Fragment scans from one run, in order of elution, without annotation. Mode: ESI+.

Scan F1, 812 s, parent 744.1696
221.106 6
250.963 5
266.844 4
267.191 5
269.012 3
281.090 20
327.087 5
341.253 3
355.068 71
400.980 40
401.462 9
414.884 4
415.286 7
429.007 31
429.395 5
443.682 3
463.241 4
489.059 100
503.368 6
533.290 3
534.997 6
549.146 9
575.289 5
575.684 8
603.548 22
603.853 3
607.815 5
623.204 5
637.183 6
655.974 4
675.753 4
699.412 4
710.773 4
711.147 13
725.753 6
727.332 49

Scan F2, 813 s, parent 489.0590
73.081 28
147.023 23
148.903 37
167.048 2
385.004 2
385.925 6
400.986 100
401.998 22
402.892 3
418.731 12
419.866 4
431.459 4

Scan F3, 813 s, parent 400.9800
384.839 100
385.260 88
385.994 36
386.872 21

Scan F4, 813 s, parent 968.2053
148.912 17
221.089 31
223.110 40
225.113 20
227.118 11
281.001 41
284.942 41
298.967 37
301.186 8
340.873 23
344.968 23
355.008 100
355.311 27
355.977 13
358.946 21
371.152 57
401.009 47
401.487 9
414.838 29
415.190 20
419.097 31
429.141 13
430.947 11
445.145 11
474.943 33
489.091 27
489.556 8
492.921 8
505.116 18
534.999 12
563.058 36
569.188 8
594.978 44
669.000 45
756.929 13
845.140 27

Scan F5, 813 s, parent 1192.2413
148.907 16
220.918 31
224.955 11
238.952 18
281.223 9
285.348 13
299.312 8
344.932 13
390.198 10
400.968 24
414.934 13
418.796 21
443.746 11
460.969 36
534.936 15
610.087 8
631.251 8
658.540 10
668.987 50
683.110 9
714.855 23
728.971 16
729.494 13
742.915 13
756.972 22
789.000 15
802.952 33
816.962 36
891.022 100
892.105 12
906.090 19
922.522 15
965.039 35
979.231 29
1067.251 9
1085.186 16

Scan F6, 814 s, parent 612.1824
91.082 3
149.036 6
221.137 20
222.112 5
223.108 7
239.067 7
240.229 2
241.030 2
281.099 5
282.094 2
283.129 5
284.964 9
285.999 4
287.074 7
299.130 10
300.088 5
301.076 8
311.309 3
312.106 3
313.286 3
339.055 2
340.241 7
341.296 2
355.107 51
356.107 37
357.121 100
371.031 2
373.063 5
402.894 5
417.064 9
418.837 2
420.997 6
491.093 4
576.545 6
577.559 9
579.185 6

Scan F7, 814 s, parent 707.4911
86.961 6
268.892 16
320.026 13
355.096 10
365.740 10
394.373 14
409.868 9
433.517 15
494.795 8
495.417 72
551.360 77
552.261 9
607.278 42
663.541 100

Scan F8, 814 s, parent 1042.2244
149.077 62
221.087 83
225.070 14
238.748 10
239.158 16
242.786 10
299.028 18
329.124 14
344.934 14
355.149 10
358.743 27
375.692 9
400.952 14
475.084 17
489.949 16
534.860 43
535.182 32
595.122 15
609.111 33
613.269 12
654.934 23
669.013 32
669.982 10
682.987 14
728.892 16
743.028 62
757.239 46
790.662 10
825.581 15
830.819 9
831.145 100
832.079 14
832.836 12
848.994 12
919.015 58
920.096 10

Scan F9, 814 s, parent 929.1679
107.144 27
166.881 26
226.897 29
243.031 25
284.864 41
326.716 31
330.883 48
355.756 40
356.132 53
358.912 45
363.656 35
392.772 38
431.896 32
477.948 24
490.850 40
520.783 54
551.404 47
564.077 58
584.149 62
608.467 32
666.683 99
667.635 58
668.692 86
669.167 60
790.493 31
912.319 100

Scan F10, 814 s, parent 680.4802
439.188 4
495.328 45
496.035 6
551.411 46
552.031 1
606.900 1
607.434 63
608.319 2
609.059 1
662.695 2
663.428 100
663.943 7
664.475 3
665.104 2

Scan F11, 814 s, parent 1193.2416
536.239 2
610.876 3
817.215 5
818.994 4
861.371 4
892.027 3
893.014 12
905.103 5
905.806 4
906.109 3
907.104 26
979.075 9
979.473 5
980.132 25
981.091 100
989.996 4
996.012 5
996.657 7
997.194 27
1050.135 4
1052.979 3
1054.048 3
1055.081 42
1055.549 3
1067.152 9
1067.882 5
1068.217 3
1068.580 5
1069.192 87
1069.722 6
1070.512 4
1142.649 4
1143.199 59
1159.213 32
1160.507 3
1176.461 3

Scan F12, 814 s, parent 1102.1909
148.990 31
221.140 55
224.957 20
238.772 13
284.937 17
345.012 16
355.088 26
358.756 15
359.115 40
400.824 17
423.129 25
439.328 11
460.868 47
483.738 21
535.167 24
548.784 13
594.953 17
623.011 12
668.936 81
682.892 27
718.887 12
728.955 60
756.971 26
757.295 25
802.936 100
803.368 14
804.235 17
816.893 24
828.653 19
851.073 25
877.216 11
891.024 83
905.137 63
979.100 83
989.318 14
996.721 12

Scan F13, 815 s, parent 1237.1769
220.910 18
241.288 9
285.106 13
346.311 12
443.447 12
461.135 11
461.464 19
461.870 13
477.084 11
534.993 12
535.939 18
536.288 12
654.985 9
657.836 14
671.067 14
715.769 17
730.955 25
743.130 12
790.682 14
802.862 13
804.961 10
849.872 15
850.763 15
863.701 24
864.748 22
865.151 38
877.172 17
938.994 63
951.452 11
954.816 16
1026.981 63
1040.037 18
1044.019 11
1045.025 13
1114.971 100
1131.074 14

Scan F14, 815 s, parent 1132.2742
149.116 50
221.165 66
222.079 27
225.107 38
239.038 42
280.887 22
285.892 21
300.080 31
355.068 33
461.080 39
462.002 26
534.961 69
535.759 33
608.872 29
609.807 33
610.143 57
623.887 55
640.802 17
654.699 17
655.933 30
659.462 25
670.011 45
670.750 29
685.057 19
687.076 20
692.617 28
710.800 31
743.050 23
743.866 27
744.968 41
758.029 43
832.182 19
846.139 23
919.121 26
920.115 100
944.755 17

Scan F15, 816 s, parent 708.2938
91.095 4
149.085 4
222.983 24
225.057 6
281.108 15
284.986 26
296.761 5
297.122 13
298.930 12
299.234 9
321.175 4
322.785 3
326.943 3
340.977 23
355.002 100
355.434 9
356.383 2
358.345 3
358.937 23
359.803 3
371.168 84
415.079 8
429.108 45
445.111 36
446.007 2
495.260 16
503.086 2
519.194 6
551.380 17
552.335 3
607.117 5
607.436 14
607.810 8
608.465 3
663.546 38
664.274 7

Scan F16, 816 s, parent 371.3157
72.911 5
83.071 2
101.102 26
111.039 51
129.031 100
132.968 3
144.973 2
146.948 52
177.103 2
235.916 5
241.067 2
258.969 3
268.307 8
280.892 2
336.192 3
355.149 8

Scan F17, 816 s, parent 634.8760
85.095 2
87.037 3
117.085 4
158.864 22
177.111 3
226.943 100
247.119 3
278.908 3
283.116 4
294.724 4
309.215 4
315.099 2
335.932 3
362.787 8
435.486 2
539.289 2
577.403 3
589.636 4
617.498 3

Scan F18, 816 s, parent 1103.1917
221.004 22
227.122 20
281.143 15
295.024 21
312.121 12
355.045 14
374.860 18
401.983 12
415.008 25
417.020 20
420.989 15
421.764 12
462.004 12
536.132 20
594.892 46
595.902 11
597.108 13
609.978 12
653.910 17
669.947 19
670.944 31
684.774 21
689.009 18
716.954 55
729.770 38
736.779 11
789.106 15
803.974 25
805.115 91
816.969 13
819.067 28
851.289 26
892.978 100
896.574 14
905.139 14
981.097 86

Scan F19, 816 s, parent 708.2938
127.086 2
147.093 2
147.100 3
147.107 7
147.115 4
147.122 2
223.065 19
239.218 2
281.053 3
297.084 16
299.064 14
321.174 2
355.072 56
359.031 9
371.104 100
429.091 40
445.123 48
450.189 2
503.110 5
519.142 3
607.395 10
663.457 39

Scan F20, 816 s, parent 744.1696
105.063 5
133.045 4
149.100 18
220.822 5
221.138 28
237.206 4
239.110 6
281.081 9
281.891 4
284.885 12
298.949 26
340.951 6
345.056 8
355.107 100
355.916 8
358.264 4
358.944 14
400.921 18
411.287 5
414.927 16
415.759 11
418.971 14
429.016 13
460.993 7
475.082 6
489.162 70
534.886 12
535.355 4
549.051 9
567.148 6
603.492 18
622.835 6
637.112 5
686.599 4
711.150 8
726.947 6

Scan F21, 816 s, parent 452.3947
71.041 8
73.057 5
86.925 5
89.052 35
96.909 6
104.963 12
108.886 3
112.950 5
116.992 5
132.907 42
163.089 11
165.125 5
165.945 7
177.072 19
197.027 8
227.108 17
239.096 100
253.172 7
257.251 3
271.998 7
284.163 6
298.986 7
301.291 7
317.000 14
435.468 16

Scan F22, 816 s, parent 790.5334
327.067 4
329.279 2
357.367 2
441.286 63
443.141 23
444.329 3
448.043 3
463.149 10
464.143 4
465.149 3
484.379 9
489.005 2
491.190 3
506.353 100
507.222 6
507.554 4
508.209 27
508.779 4
509.168 9
534.195 2
605.672 67
606.562 4
645.615 4
669.127 2
713.123 2
713.655 2
722.457 2
747.190 4
747.555 46
748.165 11
748.607 6
750.706 2
772.561 4
773.087 6
773.452 4
775.922 3

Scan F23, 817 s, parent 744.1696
93.881 5
93.901 5
128.994 7
131.058 8
136.817 7
148.960 9
246.237 14
296.278 11
299.060 15
322.225 11
355.069 100
415.036 24
418.997 14
429.088 20
489.055 62
490.153 12
549.021 13
638.480 13
739.577 12
744.168 89

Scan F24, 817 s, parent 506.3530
94.975 4
124.948 27
167.989 61
169.096 10
183.055 12
185.894 13
199.113 4
226.031 46
226.813 6
432.080 6
463.159 100
463.480 17
463.989 6
464.408 6

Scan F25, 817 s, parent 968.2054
149.084 24
166.944 12
221.090 28
223.055 22
225.042 25
239.198 16
281.030 28
285.073 16
298.981 42
341.043 19
344.890 19
355.091 100
355.861 8
358.980 39
371.076 26
401.242 13
415.079 25
418.905 41
429.089 14
460.925 24
475.064 14
478.804 8
489.080 21
534.974 31
549.019 19
563.134 19
594.915 28
609.089 11
612.934 9
669.060 85
683.081 29
687.031 9
756.953 19
770.972 10
845.109 37
863.183 11

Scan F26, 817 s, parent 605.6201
78.991 11
81.054 73
83.060 64
84.011 3
85.107 46
93.092 15
95.086 100
96.084 4
97.088 79
98.062 3
99.025 3
107.080 19
109.135 64
111.096 21
112.153 2
121.091 39
122.108 3
124.037 2
125.153 4
127.131 2
128.066 2
135.051 36
137.160 14
141.031 2
149.148 18
151.137 6
153.164 3
154.088 2
163.070 3
165.159 4
166.994 3
177.204 3
179.127 2
195.153 1
247.235 3
265.205 9

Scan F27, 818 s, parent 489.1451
72.966 61
147.074 20
147.936 4
149.030 18
384.825 13
385.931 15
400.954 88
401.441 13
401.910 100
402.879 8
418.998 16
478.100 8

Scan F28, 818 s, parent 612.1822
91.045 3
149.017 4
221.111 18
222.170 4
223.023 8
239.030 6
240.147 3
241.062 4
281.009 8
283.036 9
285.043 12
286.100 4
286.895 5
287.228 4
298.935 5
300.069 2
301.072 4
313.257 3
337.220 4
338.304 6
355.079 42
356.108 37
356.706 2
357.130 100
371.223 4
373.085 4
402.968 4
415.212 5
417.295 4
421.012 6
490.958 5
576.382 4
577.391 5
577.802 3
579.182 3
612.189 41

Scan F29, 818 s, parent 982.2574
149.160 9
221.051 32
222.059 18
223.144 17
225.055 20
239.086 6
240.096 6
268.942 9
281.215 22
282.087 13
283.138 6
285.037 36
285.850 16
298.046 9
299.134 22
300.127 6
355.132 100
356.033 59
370.986 60
372.019 27
373.006 12
401.028 13
415.221 9
419.050 12
462.269 10
490.860 9
535.846 6
549.084 18
549.967 7
615.573 6
624.103 19
637.252 13
638.063 10
712.123 8
725.998 6
860.113 6

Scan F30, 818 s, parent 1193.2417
148.923 37
149.806 18
221.082 35
232.065 11
239.086 18
300.943 13
415.101 18
460.737 12
462.231 14
462.894 22
535.803 13
537.050 18
594.973 31
595.835 17
596.784 17
655.201 15
670.102 18
670.905 24
715.689 13
717.009 17
728.742 29
730.848 48
744.018 28
759.118 22
802.949 21
803.288 12
804.048 77
804.980 14
818.898 21
876.764 11
891.244 11
891.719 18
893.138 100
906.857 18
910.964 11
981.159 48

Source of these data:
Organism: Komagataella phaffii
MS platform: Orbitrap ID-X
Material: yeast cells
Method: reverse phase, positive mode, MSn (MS3) on Orbitrap ID-X
Title: Komagataella phaffii lipids RP IDX
